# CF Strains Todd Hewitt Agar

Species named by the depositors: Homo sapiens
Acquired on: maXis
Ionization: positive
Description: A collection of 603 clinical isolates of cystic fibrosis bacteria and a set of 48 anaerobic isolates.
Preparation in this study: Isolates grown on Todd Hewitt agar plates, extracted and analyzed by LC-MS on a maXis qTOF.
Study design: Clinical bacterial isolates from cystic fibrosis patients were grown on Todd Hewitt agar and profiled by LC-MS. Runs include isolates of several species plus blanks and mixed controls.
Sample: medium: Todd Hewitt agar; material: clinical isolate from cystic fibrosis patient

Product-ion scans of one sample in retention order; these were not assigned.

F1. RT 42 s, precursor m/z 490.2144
84.0788: 9.5
128.0682: 11.8
129.0660: 13.4
129.0991: 13.5
131.0527: 12.4
133.0588: 10.3
141.1018: 12.8
171.0738: 29.5
172.0349: 9.5
173.0841: 9.3
183.1132: 15.4
189.0855: 28.3
189.1293: 10.4
199.1056: 9.3
203.1023: 100.0
203.1343: 27.8
204.1014: 18.8
217.0788: 86.9
218.0880: 12.9
225.0818: 9.6
226.0773: 9.8
229.1254: 14.6
240.1147: 10.4
242.1090: 13.5
244.0943: 17.9
245.0770: 11.4
288.1122: 15.0
298.1746: 10.3

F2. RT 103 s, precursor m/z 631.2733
96.8840: 14.4
119.1060: 14.4
129.1014: 21.1
143.0255: 13.7
166.0531: 30.1
168.0481: 12.6
193.0955: 22.0
199.1036: 41.6
201.1225: 12.6
209.0915: 26.8
231.0976: 29.4
240.1324: 20.0
245.0936: 17.4
263.1042: 100.0
264.1080: 54.5
265.0992: 15.2
272.1611: 16.1
290.1047: 13.9
314.1954: 14.1
318.9172: 12.2
351.1603: 25.9
356.1289: 17.7
370.1861: 14.4
374.1358: 12.4
501.2272: 23.8
567.2725: 14.8
613.2690: 15.2
631.2754: 56.0

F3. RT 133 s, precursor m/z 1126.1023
183.1363: 8.9
188.0697: 20.7
189.0701: 24.8
205.0954: 100.0
206.0971: 11.7
227.0788: 7.7
279.1351: 10.7
280.1357: 9.1
372.1721: 6.7
398.1561: 6.7
439.2278: 9.1
478.2416: 8.6
556.2347: 6.5
572.6323: 8.8
635.2269: 8.8
640.2270: 7.7
646.1964: 7.7
658.2081: 9.5
715.0217: 8.8
729.1777: 8.3
760.6943: 8.8
782.3668: 6.5
829.7372: 7.7
896.3723: 6.9
919.1136: 7.9
921.1337: 6.9
922.0056: 24.4
986.7100: 7.9

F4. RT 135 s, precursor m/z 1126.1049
136.0772: 12.2
144.0473: 13.5
144.0750: 11.0
159.0869: 9.9
188.0704: 80.6
205.0953: 100.0
205.1300: 9.5
206.1010: 16.7
227.0799: 9.9
228.0786: 12.0
244.1251: 10.6
279.1418: 12.2
280.1458: 9.5
325.1389: 8.4
349.1272: 9.9
368.0915: 11.4
415.1689: 8.9
452.2341: 8.6
460.2125: 10.1
483.2106: 12.9
490.2321: 11.2
498.2313: 12.0
561.2864: 11.6
607.1997: 9.3
687.7619: 9.3
695.7720: 9.3
922.0018: 30.6
923.0508: 10.3

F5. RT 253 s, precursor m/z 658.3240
116.0698: 28.6
136.0715: 15.9
203.1086: 16.5
211.1422: 15.2
212.1014: 19.6
213.1204: 20.5
217.1305: 28.2
226.1250: 12.5
227.0990: 39.4
228.1048: 16.7
229.1562: 26.0
230.1086: 14.7
244.1286: 52.5
245.1122: 14.7
286.1705: 14.5
317.1342: 13.4
326.2015: 18.0
340.1305: 15.5
341.1815: 22.1
360.1916: 100.0
410.1946: 13.8
460.2102: 12.5
479.7639: 17.6
496.6000: 12.9
527.2773: 14.9
554.3272: 13.1
614.3602: 28.5
656.3227: 15.9

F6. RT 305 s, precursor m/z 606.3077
85.9779: 12.9
110.0931: 13.5
133.0837: 16.8
135.0040: 13.7
167.0805: 13.9
179.9782: 12.1
184.0750: 11.9
194.8398: 14.1
205.0990: 24.3
213.0818: 25.8
215.1327: 15.2
222.1283: 12.1
225.9847: 14.8
226.1192: 12.1
228.9800: 14.6
230.1126: 100.0
241.0041: 12.7
253.1049: 12.1
253.1329: 29.9
281.1299: 58.0
282.1307: 26.6
310.1632: 13.7
327.1024: 12.7
394.1004: 12.1
396.7015: 12.5
491.1654: 12.9
534.7839: 14.6
606.3040: 15.8

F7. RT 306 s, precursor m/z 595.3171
86.0959: 6.3
112.0772: 6.8
120.9113: 7.1
134.0854: 6.3
169.0753: 7.8
195.0062: 6.9
213.0853: 9.9
230.1126: 100.0
231.1127: 15.6
232.1251: 6.4
247.1408: 6.5
253.1965: 7.5
281.1295: 47.2
282.1319: 12.4
310.1631: 6.7
329.1873: 9.1
361.6812: 9.2
387.0959: 6.3
407.1550: 10.2
411.0270: 6.8
418.2447: 8.6
420.1167: 8.4
422.9574: 6.4
448.0286: 7.1
461.1720: 6.3
474.1764: 7.0
507.2434: 6.5
513.7607: 7.1

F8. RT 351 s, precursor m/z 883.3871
135.0021: 11.3
159.0242: 6.5
164.8245: 8.5
172.9907: 6.3
193.0708: 5.6
216.0932: 7.6
243.2035: 6.1
257.1089: 6.3
279.1351: 6.1
297.2042: 5.5
325.1496: 8.0
338.7749: 7.0
375.4084: 5.9
380.1455: 6.4
412.2858: 6.7
453.1893: 100.0
453.2365: 10.5
453.2831: 5.7
453.5370: 6.9
454.1342: 6.1
454.1901: 35.5
454.2528: 5.7
454.4382: 6.8
455.1993: 12.0
459.0148: 5.5
514.9199: 6.4
639.9354: 5.9
770.1543: 6.6

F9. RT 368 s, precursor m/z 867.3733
437.1944: 5.5
438.1934: 2.7
453.1673: 100.0
454.1696: 24.0
455.1643: 11.6

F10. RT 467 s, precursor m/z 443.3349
98.9852: 14.4
101.0568: 8.6
134.9989: 12.2
136.1006: 6.3
155.0883: 16.2
164.9272: 10.6
176.0662: 9.9
194.9928: 12.4
202.1046: 9.7
207.0234: 9.0
215.1418: 11.7
229.9772: 5.6
266.9136: 12.4
283.2557: 12.2
290.1797: 14.2
298.1305: 7.7
310.2057: 7.7
315.1198: 9.5
330.9107: 7.7
337.1782: 11.7
340.3229: 10.4
357.2082: 5.4
368.1071: 6.8
405.1967: 6.5
425.2141: 12.6
440.8797: 8.1
441.2889: 10.8
443.3333: 100.0

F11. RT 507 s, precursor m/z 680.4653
81.0695: 6.1
127.1521: 5.3
154.0598: 5.3
226.2180: 5.2
239.2379: 5.6
243.2376: 5.9
254.2196: 5.0
268.2596: 4.9
285.2351: 5.8
311.2557: 5.1
352.2469: 8.4
353.2641: 100.0
353.3152: 6.7
354.2643: 20.4
377.3136: 5.4
465.3571: 8.1
495.2610: 10.0
495.4376: 14.4
496.4421: 9.1
510.4577: 10.1
535.4800: 8.3
537.4849: 10.6
538.5002: 7.8
551.3278: 7.1
607.3820: 5.5
608.4010: 9.2
663.4625: 5.3
677.3953: 6.1

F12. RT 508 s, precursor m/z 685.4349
81.0679: 5.4
89.0615: 6.1
111.1179: 5.1
113.0478: 6.4
124.1176: 5.7
149.1308: 8.5
164.0084: 9.9
189.1633: 5.1
214.0007: 5.5
219.2084: 8.9
280.8790: 5.7
323.2498: 6.4
325.2726: 24.8
326.2733: 10.1
339.2883: 8.9
353.2655: 100.0
353.3364: 5.8
354.2664: 29.9
355.2727: 7.7
362.2422: 9.9
363.1926: 6.2
430.2223: 5.1
540.4743: 5.1
545.4484: 7.1
547.4810: 11.4
548.4781: 6.8
549.4847: 7.9
685.4346: 58.2

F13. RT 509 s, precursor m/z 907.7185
64.9749: 6.3
87.0414: 7.1
135.0065: 6.4
147.1083: 5.9
162.0751: 6.6
184.0366: 20.0
191.0493: 6.0
203.1209: 5.5
233.1662: 6.9
242.2843: 10.2
243.2803: 6.1
247.1387: 6.2
249.9971: 6.7
301.1139: 6.7
302.1089: 6.9
327.1001: 6.4
358.8754: 5.9
372.0469: 6.0
457.9139: 6.1
465.3561: 100.0
466.3584: 33.3
467.3597: 5.5
519.5105: 6.9
598.4795: 7.0
663.4434: 6.4
664.4474: 6.2
767.5826: 7.2
872.9730: 6.4

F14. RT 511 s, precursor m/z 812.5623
134.9991: 13.4
135.1146: 14.5
171.0020: 11.5
174.0150: 12.0
218.9230: 11.5
270.9827: 12.3
328.1074: 14.5
340.3033: 19.0
341.3163: 18.7
361.2706: 12.0
388.7842: 12.0
437.2066: 12.3
484.7207: 13.1
505.1745: 16.8
509.5134: 13.7
551.5175: 14.8
552.5378: 100.0
552.6002: 13.4
553.5396: 40.5
554.5360: 22.9
618.3078: 12.3
695.4803: 13.7
697.2167: 13.7
703.4509: 12.6
713.4778: 14.5
746.5079: 19.6
756.3768: 14.2
809.5924: 13.1

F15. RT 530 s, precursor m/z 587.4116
126.0495: 13.3
145.1016: 11.9
184.8812: 11.5
190.0472: 9.5
228.1569: 12.4
234.1137: 10.8
247.0538: 10.8
250.1789: 9.0
266.1800: 11.0
311.3048: 15.1
313.2628: 14.4
353.2366: 13.3
355.1659: 9.7
380.3862: 11.3
386.2477: 11.9
392.9338: 8.8
403.2621: 9.7
419.0140: 14.6
458.1383: 13.3
468.4202: 9.9
493.3406: 9.2
504.7402: 11.3
507.1549: 9.2
544.1028: 9.0
571.3967: 10.1
584.3972: 8.6
585.3922: 12.6
587.4080: 100.0

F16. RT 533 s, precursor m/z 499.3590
87.0431: 8.6
123.1140: 8.3
130.0626: 7.6
133.0060: 6.2
163.1089: 6.6
191.0241: 5.5
217.1028: 5.8
242.2838: 5.2
244.1223: 5.2
256.2588: 7.9
275.9594: 5.9
283.2690: 9.3
287.1164: 5.6
313.2734: 7.7
325.2682: 5.8
335.6904: 6.5
352.2547: 8.7
355.2458: 8.7
379.3207: 6.5
406.7547: 5.2
413.2030: 6.1
444.2379: 8.5
454.1516: 5.4
464.3503: 5.1
466.0611: 7.6
497.3225: 5.4
497.4511: 4.8
499.3578: 100.0

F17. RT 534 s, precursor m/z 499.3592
105.0689: 8.3
112.0860: 7.1
135.0037: 9.7
158.9595: 7.2
180.0695: 10.3
181.9041: 8.3
197.1839: 7.1
244.1134: 4.4
255.8776: 5.5
256.2593: 5.2
258.8147: 4.1
261.1482: 6.5
271.2269: 12.3
283.2495: 7.5
284.2709: 8.0
305.1710: 6.3
324.0367: 6.3
329.1382: 6.3
373.2787: 8.4
404.6774: 4.8
407.0042: 6.4
439.0750: 7.1
463.3323: 4.3
471.1400: 6.3
476.5796: 8.0
497.2792: 4.5
497.3723: 5.9
499.3595: 100.0

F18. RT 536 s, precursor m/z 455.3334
101.0589: 6.9
102.9845: 4.7
112.0922: 8.2
126.0585: 6.1
129.1010: 7.9
155.0116: 8.2
184.8852: 6.6
193.9534: 6.7
237.7353: 5.3
263.1210: 5.6
285.1528: 6.2
285.2603: 8.2
299.1202: 7.0
301.2108: 6.0
313.2695: 6.3
315.1555: 5.2
319.7280: 4.8
331.2619: 5.5
339.2734: 6.0
341.3013: 8.8
357.1898: 7.0
361.2628: 8.5
363.2037: 8.2
380.2820: 6.5
408.3605: 5.3
441.4397: 5.1
453.5465: 5.1
455.3336: 100.0

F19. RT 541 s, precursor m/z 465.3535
84.0789: 5.0
105.0768: 5.5
119.0324: 6.8
133.0907: 5.0
146.0417: 3.3
161.0941: 4.4
163.1571: 3.5
192.0281: 3.7
202.9447: 4.4
225.0386: 3.3
258.1173: 3.7
259.1019: 5.1
273.0969: 3.9
285.1893: 6.5
311.2918: 6.0
325.2860: 7.6
326.7936: 5.6
346.8800: 3.4
349.1868: 5.4
353.2243: 24.3
354.2325: 7.9
368.2213: 4.8
376.9933: 5.4
386.4780: 6.6
419.3353: 5.6
462.5312: 3.5
463.3439: 4.3
465.3517: 100.0

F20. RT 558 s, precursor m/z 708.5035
95.0837: 26.5
96.0912: 16.7
137.1327: 14.9
155.0113: 15.8
164.0059: 15.6
207.9940: 17.0
225.2145: 14.7
299.2504: 19.2
312.2478: 23.8
381.3053: 17.0
398.2872: 17.4
496.2711: 19.7
509.4541: 21.0
523.4708: 84.6
524.4714: 62.9
551.3240: 62.2
552.3262: 21.3
563.4944: 56.1
564.5237: 100.0
565.5329: 60.8
566.5408: 18.6
567.4933: 21.7
568.5057: 15.4
571.4799: 27.8
579.5175: 20.6
607.3878: 99.6
663.4585: 47.1
664.4495: 15.6

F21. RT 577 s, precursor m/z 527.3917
94.0716: 5.9
97.8709: 2.8
121.1041: 5.1
124.0843: 3.5
148.1951: 2.7
162.0445: 3.2
169.1042: 4.6
178.0927: 4.4
217.0444: 4.8
241.1374: 2.9
243.1172: 3.4
256.2591: 2.9
274.1496: 3.7
293.9817: 3.8
301.2763: 4.9
314.3055: 3.2
330.2459: 3.6
366.9831: 4.4
395.9308: 4.4
433.3532: 3.1
443.1702: 5.6
464.8478: 4.1
478.3731: 3.6
487.3017: 4.0
493.3411: 3.8
524.6059: 3.2
525.5900: 2.9
527.3915: 100.0

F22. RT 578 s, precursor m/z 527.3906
89.0576: 6.5
125.0916: 6.7
133.0862: 5.6
181.9896: 5.0
184.8920: 6.5
200.0665: 7.1
228.1658: 4.6
243.1262: 6.6
248.2426: 5.1
262.9788: 5.3
265.1982: 5.3
299.0580: 5.7
313.3050: 6.3
325.1643: 5.4
347.0283: 4.7
350.1944: 4.9
351.2517: 5.0
379.3013: 5.8
396.3340: 5.6
457.6661: 5.4
465.9967: 5.3
469.3802: 4.9
491.1882: 4.8
517.4949: 5.6
525.2932: 5.0
525.4254: 5.6
525.4984: 5.3
527.3892: 100.0

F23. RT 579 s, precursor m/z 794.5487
86.0997: 16.8
130.1556: 12.9
132.0996: 29.5
134.0673: 12.9
162.0772: 13.1
198.9685: 16.4
207.9978: 13.1
211.9116: 15.5
216.9739: 14.0
268.9049: 13.1
288.6882: 14.6
406.3298: 15.1
413.1828: 12.6
420.2357: 13.7
439.1866: 16.2
499.1462: 13.1
535.4936: 13.5
551.3301: 68.3
551.3981: 19.1
552.3262: 20.8
603.4097: 14.4
607.3944: 89.1
608.3909: 38.8
663.4506: 100.0
664.4535: 51.7
665.4547: 27.1
735.4728: 13.1
738.5490: 18.6

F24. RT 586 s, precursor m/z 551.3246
109.0964: 12.3
119.0867: 9.9
123.1162: 8.7
156.9256: 14.5
164.0904: 10.7
191.1092: 10.1
223.0748: 10.3
224.0943: 8.9
253.0863: 9.5
253.9695: 7.8
258.0951: 12.3
269.1396: 9.1
284.9679: 8.1
298.3090: 8.6
300.3106: 9.1
307.0312: 11.1
325.2682: 8.1
355.1934: 9.9
411.2979: 8.9
453.1608: 8.9
488.4120: 10.9
495.4623: 8.3
510.2845: 7.8
537.8608: 11.7
549.3762: 10.9
549.4532: 12.1
549.4858: 11.7
551.3257: 100.0

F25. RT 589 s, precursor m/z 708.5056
85.0990: 18.7
95.0843: 14.5
163.1467: 12.2
164.0078: 27.1
184.0700: 16.2
285.2430: 18.2
298.2329: 14.1
299.2532: 12.2
325.2663: 12.2
327.2775: 12.8
343.1353: 12.0
369.2986: 22.0
495.2645: 40.2
496.2704: 28.8
523.4692: 71.2
524.4706: 12.2
551.3285: 43.6
552.3278: 38.4
563.5001: 29.4
564.5172: 59.7
565.5259: 23.0
566.5425: 20.2
567.5556: 13.1
607.3883: 100.0
608.3893: 36.4
609.3950: 21.4
663.4520: 65.4
664.4585: 19.6

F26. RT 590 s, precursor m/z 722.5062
93.0656: 7.2
109.1047: 8.5
120.9660: 12.8
135.8453: 7.8
148.9979: 12.4
151.1325: 7.8
164.0063: 23.9
165.0847: 7.4
184.0704: 12.1
244.0845: 7.2
326.3046: 7.4
327.2928: 7.4
495.2666: 7.9
521.4493: 7.3
535.4637: 11.4
549.4866: 10.9
559.4991: 10.0
561.5076: 7.8
577.4752: 7.8
580.5654: 8.0
669.6301: 7.5
679.4592: 10.2
680.4670: 9.2
681.4731: 15.6
685.4314: 100.0
686.4283: 15.8
713.0025: 7.4
722.5026: 12.7

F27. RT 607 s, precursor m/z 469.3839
123.0788: 9.1
135.1237: 8.8
149.0190: 12.5
158.0933: 10.2
176.0636: 11.1
177.1071: 13.4
184.1307: 10.4
195.9628: 8.8
203.1744: 8.6
215.1419: 12.2
232.9897: 14.3
256.2589: 8.4
283.2525: 8.2
284.8037: 9.1
297.7120: 9.5
349.1537: 7.7
367.3334: 14.1
367.8327: 15.4
409.2124: 11.8
419.7633: 9.8
423.3797: 10.2
425.2880: 9.1
427.3156: 9.5
428.3066: 12.2
466.3232: 9.1
466.3661: 8.8
467.3627: 10.9
469.3861: 100.0

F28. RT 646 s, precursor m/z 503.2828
162.0495: 13.3
162.0748: 14.1
172.0301: 11.9
175.0285: 10.4
176.0687: 13.3
181.1165: 11.9
189.0702: 15.6
200.1115: 10.9
204.0566: 13.8
252.8746: 13.1
258.9550: 13.8
282.8344: 9.4
298.8759: 12.3
311.2852: 12.8
336.9885: 9.4
339.1231: 11.1
369.2294: 12.8
403.2065: 10.9
418.9857: 11.4
433.0302: 10.6
443.3167: 12.3
449.8367: 8.6
457.2740: 24.9
458.2730: 18.3
458.3911: 14.8
500.4042: 10.4
501.4047: 19.5
503.2844: 100.0

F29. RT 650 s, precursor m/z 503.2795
114.0260: 16.0
126.0872: 16.0
134.0164: 18.3
164.9290: 11.2
175.0360: 14.3
181.0839: 21.4
185.8823: 17.4
213.1225: 12.4
226.9629: 18.8
230.0370: 11.2
253.9848: 16.3
257.0099: 16.9
259.1656: 11.5
289.2418: 9.8
335.0927: 11.0
341.2011: 10.1
362.9791: 10.4
399.2318: 25.6
400.2410: 12.1
437.2797: 16.9
447.2799: 12.9
457.2746: 22.2
458.2726: 27.8
500.4031: 10.1
501.3490: 12.4
501.3677: 16.6
501.4329: 11.5
503.2791: 100.0

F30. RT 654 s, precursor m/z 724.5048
87.0431: 26.0
159.0719: 10.8
165.0006: 11.8
166.9984: 10.8
176.9957: 15.0
183.0745: 14.8
206.1346: 15.0
259.1626: 11.2
284.1628: 11.6
284.7294: 14.8
412.2576: 12.2
549.3086: 11.8
550.3223: 18.0
553.3896: 21.0
563.5210: 18.2
563.6343: 12.4
586.5207: 11.8
591.3498: 11.8
599.5023: 17.8
605.3726: 21.2
607.3700: 33.5
608.4298: 11.6
661.4373: 100.0
662.4358: 28.5
679.4493: 47.7
680.4496: 39.7
685.4320: 31.9
686.4370: 20.6

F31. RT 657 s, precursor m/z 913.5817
175.1331: 6.8
203.1198: 8.7
221.1394: 11.5
339.2903: 8.9
359.0316: 7.2
374.2530: 8.4
389.3861: 6.3
607.4433: 6.7
623.4166: 9.2
631.3136: 7.5
659.3753: 6.0
660.3455: 9.6
718.4743: 6.5
743.5090: 5.7
744.5068: 6.5
748.4935: 7.2
750.4581: 7.7
751.5586: 7.9
762.0587: 7.4
763.6016: 7.0
774.5005: 8.7
796.4403: 6.8
908.8708: 9.6
909.5729: 7.4
910.5822: 12.0
910.7116: 13.7
911.5974: 8.9
913.5812: 100.0

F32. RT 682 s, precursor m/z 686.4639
95.9568: 19.2
115.0728: 16.6
135.0079: 16.8
152.1706: 16.8
161.1142: 16.3
164.0089: 17.9
202.9984: 16.6
239.0986: 17.9
241.0875: 17.9
244.1685: 18.4
311.2594: 35.5
313.2061: 18.4
325.2741: 29.5
341.0178: 21.8
355.0661: 31.9
406.4856: 16.1
425.3036: 17.9
429.0930: 100.0
430.0848: 33.4
431.0824: 21.2
432.0810: 16.1
445.1202: 21.0
490.4873: 19.2
523.4742: 30.8
549.4691: 18.1
643.4374: 33.2
684.2149: 34.4
684.5009: 23.8

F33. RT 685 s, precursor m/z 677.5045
128.0293: 7.5
135.0035: 5.8
149.0189: 5.6
149.1329: 4.7
176.0645: 5.4
219.0196: 4.8
223.0984: 4.8
225.2205: 5.3
256.3223: 4.8
303.9906: 5.0
311.2588: 16.1
312.2592: 5.1
315.0032: 4.8
348.2565: 6.2
435.2811: 12.5
436.2826: 6.2
537.4816: 6.6
551.3297: 5.7
572.4517: 8.0
590.4691: 10.7
591.4734: 11.7
607.3853: 5.6
631.4109: 5.1
659.4907: 5.5
660.4882: 8.0
675.5233: 5.0
675.9476: 4.8
677.5074: 100.0

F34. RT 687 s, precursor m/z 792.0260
101.0946: 43.5
117.0905: 35.7
118.0907: 39.3
157.1219: 67.9
177.1280: 49.4
203.1287: 33.9
206.1357: 60.7
207.1461: 33.3
226.9511: 33.9
235.1609: 32.7
243.1507: 42.8
264.1823: 35.1
273.1854: 33.3
293.6982: 50.6
300.1725: 37.5
340.1996: 32.2
409.3001: 32.2
543.3420: 38.1
613.8897: 33.9
652.8943: 32.7
720.5554: 41.7
723.5169: 38.7
724.5446: 36.9
724.9592: 36.9
753.0868: 33.3
763.0209: 40.5
788.5208: 45.2
792.0264: 100.0

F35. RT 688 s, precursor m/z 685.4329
46.9367: 16.0
110.1244: 18.0
117.0884: 16.5
120.9661: 28.3
148.9946: 16.8
164.0089: 36.6
175.1493: 16.3
185.0352: 14.8
209.7725: 16.0
225.0397: 29.6
239.0899: 18.0
278.2808: 16.0
299.0650: 15.3
324.8881: 16.5
345.1642: 14.8
355.0659: 14.8
360.0311: 19.0
366.2669: 15.3
429.0890: 15.8
431.0979: 17.5
451.2961: 19.5
523.4778: 24.3
525.4713: 18.8
643.4340: 21.6
682.4391: 16.0
682.5426: 16.8
683.4625: 19.5
685.4324: 100.0

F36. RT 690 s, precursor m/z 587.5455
90.9753: 5.0
95.0841: 6.1
111.0878: 4.4
132.9843: 4.4
135.0005: 6.7
162.0486: 5.2
175.1302: 4.4
176.0639: 4.4
181.0178: 4.1
216.9641: 4.7
218.9261: 4.4
224.8737: 4.7
244.9729: 4.3
280.1114: 4.5
295.2743: 5.3
306.9670: 4.0
329.0422: 4.0
365.3225: 5.9
385.2775: 5.2
451.2648: 4.0
471.1886: 4.8
500.3038: 4.6
541.1597: 5.2
557.8608: 4.2
564.8694: 4.7
585.5013: 9.5
585.7677: 4.6
587.5459: 100.0

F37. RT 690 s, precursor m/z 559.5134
132.1059: 10.8
135.0005: 9.1
150.1001: 10.1
181.0219: 8.9
188.0946: 9.3
194.0187: 9.8
218.1252: 11.7
218.9169: 11.0
237.1152: 12.4
243.0104: 10.1
252.8955: 9.6
271.2788: 9.6
294.3120: 12.9
312.2313: 9.6
313.1664: 9.8
320.1564: 9.1
346.1348: 11.9
411.7538: 8.9
437.1954: 10.3
475.2666: 9.4
483.5410: 9.1
516.3038: 12.7
517.3206: 9.6
518.0488: 9.8
530.1086: 10.1
557.4282: 9.8
557.4750: 17.7
559.5134: 100.0

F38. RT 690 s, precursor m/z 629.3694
129.0551: 9.8
164.0052: 10.9
176.0733: 12.0
206.8966: 11.1
226.9742: 11.1
229.1749: 10.0
234.8889: 12.0
242.9825: 11.1
297.9918: 10.9
307.2318: 9.6
312.1926: 10.2
341.2443: 12.6
376.9763: 13.5
378.1970: 9.8
457.2961: 12.0
476.2813: 14.4
490.3051: 13.1
494.8584: 13.3
496.3099: 10.7
499.3660: 10.0
513.2053: 9.8
552.9744: 11.3
559.4396: 9.8
561.1147: 10.2
562.5566: 9.8
627.2584: 10.0
627.3470: 9.6
629.3698: 100.0

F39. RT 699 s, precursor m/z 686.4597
120.9653: 59.3
164.0074: 87.9
176.0595: 100.0
180.9070: 56.5
194.9974: 52.8
195.1307: 50.0
216.9248: 56.5
226.0767: 55.6
239.2322: 50.9
240.1401: 64.8
282.2750: 55.6
299.0567: 56.5
311.2541: 63.0
325.2797: 50.9
355.0675: 67.6
364.2520: 63.9
408.3904: 53.7
414.8557: 52.8
429.0948: 51.8
523.4738: 60.2
536.3289: 53.7
545.4419: 77.8
549.4817: 69.5
559.0214: 68.5
600.7244: 55.6
641.4451: 70.4
681.9745: 50.9
684.4999: 51.8

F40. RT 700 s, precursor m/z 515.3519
90.9755: 12.3
109.1023: 11.5
134.9989: 11.3
163.0475: 9.9
165.0156: 12.8
172.9747: 11.3
175.0348: 14.2
176.0653: 14.2
179.0271: 14.6
207.1086: 11.5
245.8017: 11.7
256.2627: 43.0
257.2669: 16.1
274.2769: 9.7
283.2596: 20.8
284.2593: 23.0
294.8879: 9.9
308.1878: 12.3
311.2982: 10.1
312.3372: 12.1
376.9345: 12.5
449.1776: 10.5
470.5381: 14.8
471.2844: 14.0
490.3853: 10.1
512.4997: 11.3
513.3666: 11.1
515.3536: 100.0

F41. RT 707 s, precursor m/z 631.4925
90.9772: 12.3
98.0909: 17.0
120.9636: 12.0
134.9992: 33.0
177.0694: 12.7
226.9417: 12.0
265.1167: 16.6
265.1844: 12.3
266.1792: 15.0
285.2389: 13.4
297.0151: 12.7
314.2055: 16.6
327.1091: 14.1
345.2076: 15.2
357.0681: 11.6
375.2458: 16.4
420.8948: 12.0
450.9742: 12.3
474.3119: 50.4
474.3967: 13.2
475.3054: 20.9
476.3169: 12.3
530.3724: 100.0
531.3784: 22.9
585.5177: 12.3
586.4359: 57.5
586.4954: 20.7
628.7614: 14.3

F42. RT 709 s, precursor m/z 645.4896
109.0938: 12.7
119.0883: 17.1
162.0538: 10.1
179.0401: 9.1
201.8636: 9.4
205.1048: 11.4
261.2237: 8.1
266.2794: 12.5
270.9712: 8.3
271.2265: 8.3
280.3145: 10.1
284.2758: 8.8
288.1165: 8.5
299.0017: 10.7
313.0293: 9.6
320.2704: 8.3
321.1640: 8.8
364.8935: 9.1
371.2359: 10.1
372.9884: 8.8
440.6900: 10.7
481.4234: 8.3
530.3793: 10.7
577.4702: 8.6
607.2712: 8.3
608.4184: 100.0
608.6093: 10.9
642.4049: 9.8

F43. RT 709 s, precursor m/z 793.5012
90.9796: 5.8
193.0462: 6.2
197.1139: 6.7
299.0788: 5.9
320.8664: 5.8
362.0036: 6.6
418.9492: 6.4
438.7954: 6.0
440.8716: 5.9
453.9104: 6.4
470.2854: 6.0
473.2085: 8.3
510.2579: 6.3
524.0460: 6.1
537.3080: 8.4
663.4389: 6.0
664.4309: 6.2
664.4659: 6.8
665.4305: 5.9
722.4470: 7.0
725.5157: 100.0
726.4386: 6.2
726.5201: 65.5
726.6074: 6.8
727.5266: 9.8
727.6339: 6.9
791.5626: 7.2
793.4911: 17.6

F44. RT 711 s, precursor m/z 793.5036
111.0424: 9.7
117.0929: 7.4
119.9866: 8.5
126.0653: 10.3
130.0923: 7.6
145.1185: 7.1
175.0313: 8.9
177.1178: 7.3
189.0731: 7.9
229.1431: 7.9
387.0339: 8.2
430.1397: 7.4
437.1814: 7.7
467.8187: 9.7
469.2755: 11.3
470.1607: 8.6
470.2852: 7.3
481.9802: 9.5
497.2833: 8.0
514.3889: 8.3
522.9456: 7.4
538.3042: 8.8
725.5154: 100.0
726.5227: 42.7
727.1840: 9.5
727.5170: 22.6
748.5206: 7.9
790.6479: 7.7

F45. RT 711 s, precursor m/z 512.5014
102.0646: 26.1
125.0829: 17.3
126.1680: 19.6
150.9693: 16.0
175.0332: 24.8
175.0602: 19.3
176.0667: 22.9
196.1328: 19.0
210.0408: 17.0
210.1820: 18.6
231.8383: 21.9
245.0864: 23.2
255.2386: 16.7
256.2629: 100.0
263.0469: 16.7
271.1298: 18.6
274.2780: 28.8
283.2616: 24.8
283.3263: 25.2
284.2634: 18.3
284.2975: 16.7
287.0089: 21.6
354.8380: 19.6
375.1589: 18.3
434.5253: 17.3
469.3192: 18.3
509.3830: 17.0
512.4975: 36.6

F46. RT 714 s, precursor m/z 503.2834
80.9442: 14.7
89.1082: 19.9
134.0142: 14.7
135.0004: 24.9
162.0497: 26.3
162.9996: 13.6
184.8918: 14.1
184.9162: 12.2
189.0480: 11.9
201.2179: 12.5
210.0489: 15.5
237.0946: 11.4
258.1171: 13.0
260.9546: 15.2
291.8410: 18.3
357.2603: 20.2
387.2010: 14.4
399.2308: 23.8
400.1419: 12.5
401.2322: 14.4
403.2417: 15.0
411.2732: 15.8
459.2788: 15.8
461.3517: 15.0
501.3426: 22.4
501.3559: 15.2
501.3705: 36.8
503.2798: 100.0

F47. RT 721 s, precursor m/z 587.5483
120.9902: 9.4
135.0004: 10.4
158.9617: 15.5
162.0494: 9.6
162.9084: 9.8
176.0636: 21.3
186.9005: 9.4
190.0609: 13.1
218.0851: 8.3
226.9483: 10.9
245.9894: 9.6
268.2598: 10.4
288.1717: 8.9
315.0669: 10.9
316.8584: 8.3
345.2456: 9.2
386.9356: 8.9
433.2576: 9.8
459.3177: 12.6
463.0746: 10.0
473.7186: 8.9
543.3584: 10.9
548.3773: 11.8
570.0338: 10.2
584.3663: 9.6
585.4430: 9.1
585.5273: 16.1
587.5480: 100.0

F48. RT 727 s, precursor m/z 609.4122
87.0427: 19.9
134.0137: 7.6
134.9946: 9.4
162.0422: 10.5
172.0344: 9.3
178.9709: 7.6
206.8937: 7.8
243.1933: 8.1
257.2036: 11.1
270.9736: 13.2
281.3038: 8.1
282.2783: 19.9
300.3162: 9.6
309.3086: 8.2
310.3047: 8.4
310.9400: 10.8
324.8976: 8.1
329.0638: 8.1
342.0417: 8.7
342.3138: 9.6
343.8492: 8.2
370.1870: 9.1
442.2896: 10.9
497.2798: 7.8
565.5516: 10.2
588.9186: 8.7
607.5596: 8.2
609.4102: 100.0

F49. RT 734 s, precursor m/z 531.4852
75.9188: 7.0
90.9749: 8.1
103.0532: 9.3
105.0119: 7.8
132.1022: 10.5
135.0067: 10.0
158.9632: 14.3
164.9858: 5.6
176.0584: 10.4
210.0525: 8.8
226.9462: 9.5
260.0027: 5.8
262.0518: 9.3
309.1709: 6.6
318.9894: 8.5
333.1138: 9.8
346.6811: 10.5
387.1164: 11.2
411.1819: 7.0
435.1392: 5.8
435.3590: 7.3
459.2847: 7.5
474.9839: 8.7
485.3107: 8.8
486.3198: 7.3
487.3900: 7.1
529.3802: 8.1
531.4858: 100.0

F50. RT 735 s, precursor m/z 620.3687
97.0997: 58.3
135.0014: 46.1
157.0828: 52.2
158.9545: 79.1
183.0589: 56.5
184.9898: 48.7
189.0514: 49.5
216.9305: 43.5
226.9519: 46.1
257.2150: 48.7
260.9363: 47.8
277.0641: 100.0
290.9292: 48.7
315.1276: 41.7
320.2547: 42.6
325.8967: 47.8
329.9610: 44.3
354.9957: 66.9
365.3631: 41.7
368.9857: 41.7
421.2602: 46.1
537.2352: 44.3
566.3910: 45.2
607.1820: 50.4
616.5887: 77.4
617.3297: 44.3
617.5364: 45.2
620.3687: 94.7

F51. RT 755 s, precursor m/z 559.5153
134.0190: 8.7
135.0023: 20.0
162.0596: 10.1
176.0346: 7.5
176.0670: 19.0
216.9330: 10.1
222.9828: 10.1
242.2777: 8.1
252.9757: 9.8
285.2365: 8.6
313.0483: 8.6
355.1897: 7.7
356.4009: 9.2
357.1443: 8.7
405.0166: 8.6
411.3060: 9.8
456.2554: 7.7
469.3114: 8.7
475.8152: 7.9
477.0084: 8.2
495.2412: 11.6
514.3928: 8.1
515.3229: 16.6
515.3627: 9.6
557.3632: 12.8
557.4364: 10.8
557.5003: 8.4
559.5165: 100.0
